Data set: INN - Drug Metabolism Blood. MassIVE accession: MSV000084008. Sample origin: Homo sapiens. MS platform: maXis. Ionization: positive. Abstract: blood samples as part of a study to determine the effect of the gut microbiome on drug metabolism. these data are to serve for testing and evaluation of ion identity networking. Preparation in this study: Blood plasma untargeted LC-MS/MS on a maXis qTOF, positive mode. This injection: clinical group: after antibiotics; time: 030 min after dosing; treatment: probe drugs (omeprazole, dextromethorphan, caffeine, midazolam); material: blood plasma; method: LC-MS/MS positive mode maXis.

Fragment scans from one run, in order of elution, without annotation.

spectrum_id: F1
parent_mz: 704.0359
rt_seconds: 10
peaks:
  644.009: 100
  644.978: 19
  645.014: 18
  688.269: 9
  490.782: 7
  408.815: 6
  648.723: 6
  318.872: 5
  346.872: 5
  444.822: 5

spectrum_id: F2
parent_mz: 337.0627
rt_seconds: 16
peaks:
  337.064: 100
  204.025: 15
  279.058: 12
  233.051: 5
  203.080: 4
  261.045: 3
  293.072: 2
  146.019: 2
  178.010: 2
  247.070: 2

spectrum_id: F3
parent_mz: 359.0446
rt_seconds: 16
peaks:
  359.045: 100
  269.050: 22
  315.054: 9
  287.062: 9
  301.038: 9
  199.994: 8
  257.048: 5
  255.030: 4
  323.018: 4
  204.023: 4

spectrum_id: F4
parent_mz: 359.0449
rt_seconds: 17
peaks:
  359.045: 100
  269.049: 20
  301.039: 8
  315.058: 5
  270.060: 4
  204.028: 4
  287.062: 3
  283.033: 2
  339.039: 2
  257.052: 2

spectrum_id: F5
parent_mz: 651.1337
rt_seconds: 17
peaks:
  315.081: 100
  359.044: 73
  651.134: 26
  316.086: 15
  360.044: 10
  269.045: 5
  403.009: 4

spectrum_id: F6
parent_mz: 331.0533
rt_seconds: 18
peaks:
  331.054: 100
  287.056: 14
  225.056: 11
  305.063: 8
  243.068: 7
  251.038: 6
  269.046: 5
  199.079: 4
  212.082: 3
  203.042: 3

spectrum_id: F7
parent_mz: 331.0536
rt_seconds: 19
peaks:
  331.054: 100
  287.054: 18
  225.055: 13
  207.047: 10
  269.048: 9
  243.068: 9
  251.045: 5
  305.074: 4
  305.049: 4
  279.084: 4

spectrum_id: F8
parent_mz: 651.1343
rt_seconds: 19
peaks:
  315.081: 100
  359.044: 53
  316.083: 25
  651.130: 23
  360.049: 8
  269.050: 7
  293.097: 5
  362.050: 4
  358.998: 3

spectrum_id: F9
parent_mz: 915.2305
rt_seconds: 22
peaks:
  623.137: 100
  331.052: 84
  624.140: 20
  337.062: 11
  332.052: 10
  625.141: 7
  315.080: 7
  629.152: 6
  333.059: 5
  293.102: 5

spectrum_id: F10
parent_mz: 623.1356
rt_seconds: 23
peaks:
  331.048: 100
  623.139: 45
  540.006: 25
  349.055: 11
  332.050: 10
  305.064: 9
  225.054: 9
  333.053: 8
  477.991: 8
  558.016: 8

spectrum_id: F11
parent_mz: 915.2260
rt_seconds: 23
peaks:
  623.135: 100
  331.051: 87
  624.140: 22
  337.062: 15
  332.054: 8
  625.141: 7
  349.055: 7
  629.141: 5
  333.050: 5
  287.056: 5

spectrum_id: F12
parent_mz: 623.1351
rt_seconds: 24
peaks:
  331.047: 100
  623.135: 41
  287.061: 19
  540.012: 16
  332.053: 11
  349.056: 10
  478.000: 8
  558.017: 7
  225.057: 6
  413.970: 6

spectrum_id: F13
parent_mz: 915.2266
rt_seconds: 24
peaks:
  623.136: 100
  331.049: 62
  624.139: 24
  337.064: 7
  332.054: 7
  629.161: 7
  625.140: 6
  293.102: 6
  349.055: 5
  315.085: 4

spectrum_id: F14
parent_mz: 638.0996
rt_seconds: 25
peaks:
  293.100: 100
  160.061: 24
  294.102: 20
  349.018: 10
  638.106: 9
  132.062: 6
  533.996: 5
  346.025: 5
  247.090: 4
  295.340: 4

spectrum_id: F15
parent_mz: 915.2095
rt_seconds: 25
peaks:
  623.135: 100
  331.051: 56
  624.140: 29
  337.071: 8
  287.057: 7
  315.077: 6
  349.051: 6
  625.138: 6
  293.097: 6
  629.162: 4

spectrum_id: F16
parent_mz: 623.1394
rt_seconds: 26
peaks:
  331.048: 100
  623.135: 82
  540.005: 23
  287.059: 14
  332.053: 12
  305.070: 9
  393.976: 9
  477.991: 8
  541.012: 6
  455.991: 6

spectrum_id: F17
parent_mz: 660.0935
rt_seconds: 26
peaks:
  315.080: 100
  316.080: 17
  324.999: 8
  657.974: 7
  244.922: 6
  387.002: 5
  573.086: 5
  294.116: 5
  369.004: 4
  502.057: 4

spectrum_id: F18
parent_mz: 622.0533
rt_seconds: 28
peaks:
  331.046: 100
  540.001: 22
  332.051: 17
  349.063: 9
  225.055: 7
  558.013: 6
  331.952: 6
  477.992: 5
  305.075: 5
  287.952: 5

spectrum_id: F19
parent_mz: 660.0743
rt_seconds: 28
peaks:
  315.080: 100
  316.086: 18
  369.000: 15
  528.044: 9
  254.036: 9
  485.743: 8
  368.002: 6
  277.986: 6
  251.041: 4
  357.024: 4

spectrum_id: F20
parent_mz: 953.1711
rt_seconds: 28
peaks:
  315.082: 100
  661.082: 54
  660.083: 27
  293.097: 25
  662.074: 23
  665.078: 19
  667.094: 15
  257.078: 13
  660.967: 10
  610.115: 9

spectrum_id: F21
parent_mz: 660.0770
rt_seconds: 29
peaks:
  315.081: 100
  316.090: 17
  368.996: 7
  316.060: 6
  365.055: 6
  315.035: 5
  236.987: 5
  305.985: 5
  318.174: 5
  459.062: 5

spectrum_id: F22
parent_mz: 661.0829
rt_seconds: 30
peaks:
  315.080: 100
  661.080: 48
  316.083: 18
  281.010: 14
  329.008: 8
  361.021: 7
  380.050: 6
  546.065: 6
  502.039: 6
  537.009: 6

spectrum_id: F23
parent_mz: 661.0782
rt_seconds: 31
peaks:
  315.081: 100
  661.081: 23
  316.084: 14
  368.996: 8
  257.074: 6
  546.067: 5
  317.085: 5
  253.067: 4
  199.178: 4
  239.289: 4

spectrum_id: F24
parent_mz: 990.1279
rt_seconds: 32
peaks:
  315.082: 100
  698.035: 32
  316.081: 28
  695.100: 18
  699.032: 16
  338.070: 12
  356.186: 11
  596.058: 10
  258.200: 10
  337.061: 10

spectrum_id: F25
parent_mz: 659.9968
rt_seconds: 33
peaks:
  315.083: 100
  369.002: 13
  316.086: 12
  598.928: 10
  127.123: 9
  488.057: 8
  569.984: 6
  470.009: 4
  489.055: 4
  653.101: 4

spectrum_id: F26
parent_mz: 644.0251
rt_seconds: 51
peaks:
  135.004: 100
  563.995: 44
  528.774: 36
  296.997: 35
  304.914: 29
  602.936: 27
  502.957: 25
  438.855: 24
  577.842: 24

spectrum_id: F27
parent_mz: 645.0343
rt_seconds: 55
peaks:
  288.921: 100
  226.952: 76
  472.843: 70
  474.869: 70
  313.915: 65
  629.071: 61
  80.948: 56
  570.869: 54
  354.884: 50
  629.949: 43

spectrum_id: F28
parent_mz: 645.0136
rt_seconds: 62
peaks:
  645.010: 100
  545.485: 25
  460.876: 22
  177.092: 20
  543.499: 18
  460.918: 17
  621.982: 17
  576.870: 15
  440.011: 15
  556.713: 15

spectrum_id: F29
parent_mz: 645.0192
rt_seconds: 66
peaks:
  645.018: 100
  261.920: 62
  422.794: 41
  319.225: 32
  290.960: 29
  497.735: 24

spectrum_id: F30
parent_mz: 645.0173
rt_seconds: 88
peaks:
  645.016: 100
  442.924: 18
  548.855: 17
  587.695: 15
  555.826: 14
  562.790: 14
  577.271: 14
  547.916: 12
  583.023: 11
  638.829: 11

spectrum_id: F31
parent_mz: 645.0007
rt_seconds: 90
peaks:
  645.008: 100
  554.804: 25
  543.015: 23
  412.843: 22
  468.873: 19
  569.745: 18
  536.854: 13

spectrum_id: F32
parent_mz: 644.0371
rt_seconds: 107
peaks:
  529.014: 100
  356.796: 87
  477.758: 82
  607.917: 79
  586.864: 74
  446.784: 71
  562.880: 68
  533.252: 61
  498.840: 45

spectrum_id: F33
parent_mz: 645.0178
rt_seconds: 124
peaks:
  645.018: 100
  642.733: 46
  538.982: 45
  143.057: 44
  604.958: 42
  514.784: 40
  491.304: 34
  390.657: 31
  485.934: 30
  519.853: 30

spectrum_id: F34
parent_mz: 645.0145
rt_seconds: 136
peaks:
  645.010: 100
  344.909: 49
  330.844: 41
  570.876: 34
  516.852: 32
  598.992: 31
  546.725: 30
  210.894: 27
  446.825: 27
  493.800: 27

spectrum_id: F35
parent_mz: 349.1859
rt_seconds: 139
peaks:
  349.184: 100
  291.207: 11
  230.856: 7
  240.874: 4

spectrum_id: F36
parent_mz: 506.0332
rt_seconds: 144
peaks:
  506.034: 100
  459.267: 30
  488.248: 25
  342.702: 20
  129.102: 16
  159.083: 15
  429.774: 15
  166.037: 14
  384.254: 14
  292.159: 14

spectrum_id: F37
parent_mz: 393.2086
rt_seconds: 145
peaks:
  393.210: 100
  322.904: 10
  332.843: 8
  280.942: 8
  332.765: 7
  168.978: 6
  165.025: 6
  213.017: 6
  355.960: 6

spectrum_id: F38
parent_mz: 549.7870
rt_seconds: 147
peaks:
  549.788: 100
  111.072: 14
  175.115: 12
  306.115: 10
  419.965: 10
  470.179: 10
  315.013: 9
  339.140: 9
  387.980: 9
  123.059: 8

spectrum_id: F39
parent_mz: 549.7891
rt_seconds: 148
peaks:
  549.791: 100
  110.071: 27
  316.131: 10
  324.150: 9
  487.984: 9
  547.797: 8
  541.279: 7
  294.119: 6
  537.798: 6
  376.152: 6

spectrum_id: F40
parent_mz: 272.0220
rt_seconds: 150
peaks:
  156.014: 100
  108.045: 21
  212.967: 5
  93.054: 4
  155.988: 3
  92.053: 3
  116.025: 3

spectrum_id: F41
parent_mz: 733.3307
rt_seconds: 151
peaks:
  733.336: 100
  496.834: 21
  704.364: 16
  725.830: 15
  591.450: 13
  405.206: 13
  632.807: 13
  464.832: 12
  552.865: 12
  683.886: 12

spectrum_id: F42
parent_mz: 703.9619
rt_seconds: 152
peaks:
  644.016: 100
  644.998: 14
  506.915: 12
  437.016: 12
  654.784: 11
  186.077: 11
  588.307: 11
  376.997: 10
  503.913: 10
  684.169: 10

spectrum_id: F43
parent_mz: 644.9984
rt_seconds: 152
peaks:
  104.051: 100
  489.878: 92
  601.342: 63
  580.891: 54
  251.119: 52
  441.845: 50
  382.681: 46
  514.738: 46
  598.268: 44
  366.957: 40

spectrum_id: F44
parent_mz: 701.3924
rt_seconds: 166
peaks:
  644.007: 100
  645.012: 25
  643.955: 11
  287.081: 10
  256.901: 10
  336.790: 10
  492.589: 8
  644.259: 8
  563.369: 8
  599.940: 8

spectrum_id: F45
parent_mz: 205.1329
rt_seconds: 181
peaks:
  205.134: 100
  178.120: 36
  196.133: 8
  178.212: 4
  141.092: 4
  179.130: 3
  180.975: 3
  165.967: 2
  162.972: 2

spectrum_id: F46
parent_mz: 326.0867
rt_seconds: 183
peaks:
  326.090: 100
  223.080: 11
  291.118: 10
  249.079: 7
  251.100: 7
  252.184: 6
  169.050: 5
  182.053: 5
  258.050: 5
  174.015: 5

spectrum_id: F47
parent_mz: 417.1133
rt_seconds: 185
peaks:
  246.046: 100
  228.035: 97
  417.110: 68
  264.055: 46
  382.704: 16
  229.044: 12
  215.052: 11
  248.056: 11
  296.029: 10
  284.003: 9

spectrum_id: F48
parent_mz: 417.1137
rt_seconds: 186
peaks:
  417.115: 100
  246.047: 99
  264.056: 77
  228.034: 75
  247.050: 15
  328.026: 12
  245.871: 9
  140.914: 8
  269.057: 8
  248.051: 7

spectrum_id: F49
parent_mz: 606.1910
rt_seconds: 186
peaks:
  417.114: 100
  228.035: 38
  418.123: 32
  246.046: 28
  264.050: 11
  603.284: 9
  444.980: 8
  416.187: 8
  247.050: 8
  396.829: 8

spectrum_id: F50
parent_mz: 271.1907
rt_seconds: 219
peaks:
  271.191: 100
  260.055: 4
  165.001: 3
  102.093: 3
  102.962: 3
  253.210: 3
  115.968: 3
  168.866: 3
  151.145: 2
  167.973: 2

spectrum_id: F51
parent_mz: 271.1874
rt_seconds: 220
peaks:
  271.189: 100
  121.103: 12
  159.116: 11
  195.135: 9
  256.271: 7
  123.120: 6
  175.149: 5
  88.074: 4
  171.038: 4

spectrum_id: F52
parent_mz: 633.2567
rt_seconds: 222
peaks:
  633.258: 100
  299.142: 24
  429.165: 15
  431.172: 11
  411.155: 10
  284.109: 10
  213.100: 9
  455.205: 9
  301.126: 9
  255.159: 8

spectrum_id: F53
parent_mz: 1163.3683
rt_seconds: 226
peaks:
  416.218: 100
  248.125: 78
  288.157: 75
  136.076: 73
  120.081: 57
  147.076: 43
  86.097: 38
  417.228: 34
  169.101: 32
  979.018: 31

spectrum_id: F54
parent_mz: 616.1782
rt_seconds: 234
peaks:
  616.176: 100
  614.182: 21
  557.167: 17
  485.846: 14
  475.998: 13
  599.255: 12
  196.149: 11
  557.995: 11
  489.842: 10
  299.140: 9

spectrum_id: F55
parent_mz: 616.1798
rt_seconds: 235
peaks:
  616.179: 100
  557.161: 19
  614.193: 13
  558.168: 8
  498.148: 6
  559.173: 5
  488.120: 4
  423.809: 3
  558.019: 3
  412.724: 3

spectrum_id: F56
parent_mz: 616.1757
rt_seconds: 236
peaks:
  616.177: 100
  557.171: 15
  498.148: 11
  558.165: 11
  614.180: 4
  499.155: 3
  555.167: 2
  226.953: 2
  309.272: 2
  560.167: 2

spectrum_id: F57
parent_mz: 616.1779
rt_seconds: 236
peaks:
  616.177: 100
  557.167: 13
  498.149: 10
  558.167: 9
  614.173: 8
  499.150: 5
  540.002: 3
  433.987: 2
  500.164: 2
  251.930: 2

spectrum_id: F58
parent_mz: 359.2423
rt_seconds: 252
peaks:
  359.243: 100
  335.823: 11
  191.183: 9
  294.353: 8
  293.082: 7
  301.835: 7
  301.180: 7
  326.723: 6
  130.067: 6
  274.896: 6

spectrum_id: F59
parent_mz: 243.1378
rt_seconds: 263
peaks:
  243.137: 100
  84.091: 18
  224.979: 12
  238.883: 10
  233.905: 9
  129.988: 8
  227.934: 8

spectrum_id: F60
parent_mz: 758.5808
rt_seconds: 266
peaks:
  184.074: 100
  758.582: 48
  505.689: 14
  439.298: 14
  522.024: 13
  603.371: 13
  86.096: 11
  399.241: 11
  655.918: 11
  279.066: 10

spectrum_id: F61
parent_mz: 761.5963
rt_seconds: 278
peaks:
  184.076: 100
  758.560: 18
  761.588: 9
  185.079: 8
  637.849: 8
  133.067: 8
  668.690: 7
  125.003: 6
  410.172: 5
  468.407: 5

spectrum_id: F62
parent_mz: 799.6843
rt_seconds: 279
peaks:
  184.073: 100
  463.699: 14
  591.818: 13
  433.756: 13
  287.913: 12
  115.965: 11
  698.584: 11
  217.843: 10
  399.196: 10
  517.771: 10

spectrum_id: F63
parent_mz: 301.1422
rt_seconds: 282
peaks:
  301.146: 100
  299.183: 23
  235.900: 20
  247.245: 16
  163.143: 13
  299.242: 12
  115.073: 11
  247.775: 11
  283.259: 11
  195.177: 10

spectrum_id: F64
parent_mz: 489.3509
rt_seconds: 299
peaks:
  487.341: 100
  489.357: 32
  473.359: 18
  187.150: 9
  300.263: 8
  442.273: 8
  304.085: 8
  455.362: 8
  189.160: 7
  359.216: 7

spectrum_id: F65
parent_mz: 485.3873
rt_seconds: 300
peaks:
  347.259: 100
  141.132: 82
  467.366: 74
  432.360: 66
  423.349: 63
  121.104: 55
  424.359: 53
  319.265: 52
  189.168: 49
  340.253: 49

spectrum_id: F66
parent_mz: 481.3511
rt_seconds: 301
peaks:
  481.352: 100
  479.338: 17
  339.252: 15
  467.371: 12
  405.338: 9
  401.344: 7
  447.242: 7
  387.330: 7
  295.226: 6
  463.355: 6

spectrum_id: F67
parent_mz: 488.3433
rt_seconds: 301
peaks:
  488.340: 100
  413.358: 45
  485.324: 40
  241.193: 34
  414.346: 30
  431.359: 29
  171.976: 28
  332.309: 27
  261.224: 26
  434.838: 26

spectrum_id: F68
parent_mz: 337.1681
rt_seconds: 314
peaks:
  337.169: 100
  189.006: 24
  239.060: 19
  199.002: 19
  225.043: 19
  335.151: 15
  199.024: 14
  183.050: 12
  209.011: 12
  184.987: 11

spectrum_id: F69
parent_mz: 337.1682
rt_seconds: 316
peaks:
  337.168: 100
  170.997: 21
  335.155: 18
  239.062: 17
  189.006: 11
  225.038: 11
  223.096: 10
  174.990: 10
  184.987: 10
  156.979: 9

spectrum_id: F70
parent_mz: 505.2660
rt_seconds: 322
peaks:
  503.367: 100
  281.104: 52
  279.090: 39
  299.116: 33
  503.270: 31
  283.100: 25
  207.068: 19
  229.035: 15
  407.314: 15
  266.081: 15

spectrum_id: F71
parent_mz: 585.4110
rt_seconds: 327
peaks:
  361.234: 100
  585.412: 77
  362.238: 31
  583.257: 14
  583.395: 12
  363.242: 9
  505.279: 8
  565.385: 7
  327.235: 7
  307.183: 5

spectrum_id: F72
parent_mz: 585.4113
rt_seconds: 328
peaks:
  361.233: 100
  585.411: 58
  362.237: 10
  583.396: 6
  565.309: 6
  361.169: 5
  307.189: 5
  583.246: 4
  335.221: 4
  417.332: 4

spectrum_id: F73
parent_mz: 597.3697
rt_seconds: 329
peaks:
  595.546: 100
  391.199: 81
  373.189: 42
  577.541: 25
  597.372: 24
  393.194: 20
  389.188: 16
  375.186: 14
  388.200: 13
  374.184: 13

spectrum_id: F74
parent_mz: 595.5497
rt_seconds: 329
peaks:
  595.550: 100
  577.537: 13
  578.543: 12
  391.197: 10
  435.345: 9
  593.412: 8
  392.200: 8
  389.339: 7
  575.465: 6
  373.185: 5

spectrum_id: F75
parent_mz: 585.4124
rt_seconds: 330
peaks:
  361.234: 100
  585.414: 48
  362.241: 22
  583.394: 12
  571.434: 6
  327.231: 5
  505.279: 5
  297.126: 5
  339.250: 4
  567.437: 4

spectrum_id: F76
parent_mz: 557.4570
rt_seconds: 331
peaks:
  557.457: 100
  95.086: 29
  281.253: 23
  301.271: 17
  173.132: 16
  184.077: 15
  555.277: 15
  133.086: 14
  335.220: 14
  277.139: 13

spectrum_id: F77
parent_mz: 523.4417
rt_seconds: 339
peaks:
  503.408: 100
  505.429: 73
  521.419: 40
  504.415: 29
  279.237: 27
  487.427: 23
  521.324: 19
  193.164: 17
  391.356: 16
  506.429: 14

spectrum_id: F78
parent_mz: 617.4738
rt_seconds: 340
peaks:
  615.460: 100
  617.479: 55
  337.239: 14
  540.005: 8
  335.220: 7
  614.441: 7
  577.345: 6
  579.350: 6
  299.265: 6
  319.225: 5

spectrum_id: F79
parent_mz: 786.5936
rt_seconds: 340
peaks:
  184.074: 100
  786.602: 29
  784.585: 4
  185.078: 4

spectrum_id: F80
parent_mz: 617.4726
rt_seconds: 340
peaks:
  615.463: 100
  617.477: 52
  337.239: 17
  281.254: 8
  269.943: 6
  339.251: 6
  577.334: 6
  477.986: 5
  540.010: 5
  335.217: 4

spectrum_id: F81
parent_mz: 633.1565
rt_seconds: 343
peaks:
  633.151: 100
  631.473: 10
  357.076: 7
  631.433: 6
  371.102: 6
  331.108: 5
  631.339: 5
  577.431: 5
  373.096: 5
  333.210: 4

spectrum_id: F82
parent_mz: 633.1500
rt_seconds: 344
peaks:
  633.153: 100
  225.069: 10
  373.098: 10
  631.460: 10
  223.063: 8
  299.081: 7
  357.070: 7
  356.073: 6
  374.112: 6
  371.091: 5

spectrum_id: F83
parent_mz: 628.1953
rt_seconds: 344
peaks:
  371.106: 100
  223.066: 81
  355.071: 58
  372.101: 39
  356.067: 21
  373.102: 21
  341.018: 18
  266.998: 16
  298.079: 16
  445.117: 16

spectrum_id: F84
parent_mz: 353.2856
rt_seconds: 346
peaks:
  77.003: 100
  137.057: 85
  351.128: 83
  230.145: 76
  313.289: 76
  331.311: 76
  351.240: 73
  141.112: 71
  351.216: 68
  331.226: 61

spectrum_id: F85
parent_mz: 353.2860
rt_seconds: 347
peaks:
  353.285: 100
  331.301: 17
  180.978: 11
  223.099: 8
  303.272: 8
  77.007: 7
  193.086: 7
  349.308: 7
  140.003: 7
  113.080: 6

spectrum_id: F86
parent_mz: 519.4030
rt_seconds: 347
peaks:
  239.164: 100
  519.404: 70
  303.231: 25
  517.383: 19
  240.168: 14
  321.242: 4
  304.236: 4
  237.146: 3

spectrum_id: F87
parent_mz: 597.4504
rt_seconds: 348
peaks:
  597.448: 100
  595.436: 38
  559.474: 19
  594.483: 13
  435.344: 10
  578.492: 10
  577.478: 9
  279.229: 8
  391.359: 7
  595.380: 6

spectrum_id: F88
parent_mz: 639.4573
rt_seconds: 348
peaks:
  639.454: 100
  359.219: 19
  637.442: 17
  361.237: 7
  636.479: 5
  360.220: 4
  306.098: 3
  619.441: 3
  637.167: 3
  267.115: 3

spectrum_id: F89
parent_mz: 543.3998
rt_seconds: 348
peaks:
  543.402: 100
  261.147: 27
  540.535: 23
  541.389: 18
  311.305: 10
  245.149: 9
  319.223: 7
  256.266: 6
  325.211: 5
  541.560: 5

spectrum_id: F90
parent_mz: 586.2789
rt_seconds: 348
peaks:
  299.140: 100
  300.144: 22
  584.263: 20
  286.132: 12
  583.256: 4
  301.144: 3
  271.145: 3

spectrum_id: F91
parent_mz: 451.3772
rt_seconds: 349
peaks:
  451.377: 100
  169.025: 11
  449.207: 11
  190.907: 7
  315.307: 7
  409.194: 7
  449.349: 7
  98.069: 6
  165.084: 6
  191.027: 6

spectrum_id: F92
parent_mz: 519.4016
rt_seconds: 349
peaks:
  519.405: 100
  239.163: 94
  303.228: 19
  240.165: 11
  517.383: 11
  505.426: 7
  295.225: 4
  503.408: 4
  237.145: 3

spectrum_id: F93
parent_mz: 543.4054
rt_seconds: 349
peaks:
  543.404: 100
  261.145: 24
  541.378: 23
  245.151: 17
  540.542: 14
  541.543: 14
  319.221: 13
  247.165: 6
  271.174: 6
  386.214: 6

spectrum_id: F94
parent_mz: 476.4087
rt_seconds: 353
peaks:
  476.411: 100
  432.717: 12
  228.999: 10
  363.173: 9
  218.206: 9
  362.201: 8
  417.234: 8
  238.910: 8
  253.199: 7
  263.215: 7

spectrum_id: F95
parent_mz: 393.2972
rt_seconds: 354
peaks:
  393.300: 100
  149.024: 24
  224.170: 9
  184.074: 9
  167.034: 7
  184.892: 7
  184.052: 6
  90.977: 6
  353.169: 5
  143.976: 5

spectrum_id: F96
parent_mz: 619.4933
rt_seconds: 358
peaks:
  619.492: 100
  617.472: 26
  339.251: 20
  616.462: 13
  340.256: 8
  337.241: 7
  616.578: 3
  289.942: 2
  615.457: 2
  578.355: 2

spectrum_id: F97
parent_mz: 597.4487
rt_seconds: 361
peaks:
  597.443: 100
  319.227: 83
  301.214: 32
  595.421: 21
  195.174: 18
  456.288: 16
  163.148: 16
  317.216: 13
  579.483: 13
  379.888: 13

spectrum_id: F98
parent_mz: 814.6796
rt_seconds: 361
peaks:
  184.075: 100
  814.691: 12
  185.078: 5

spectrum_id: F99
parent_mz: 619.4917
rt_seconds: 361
peaks:
  619.490: 100
  617.471: 44
  339.251: 32
  341.208: 10
  337.240: 9
  616.579: 8
  540.001: 7
  290.823: 6
  340.253: 6
  616.464: 5

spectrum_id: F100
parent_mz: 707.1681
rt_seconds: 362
peaks:
  707.174: 100
  371.104: 13
  357.072: 10
  372.108: 10
  663.448: 8
  447.123: 7
  299.077: 6
  373.108: 6
  431.081: 6
  705.592: 5
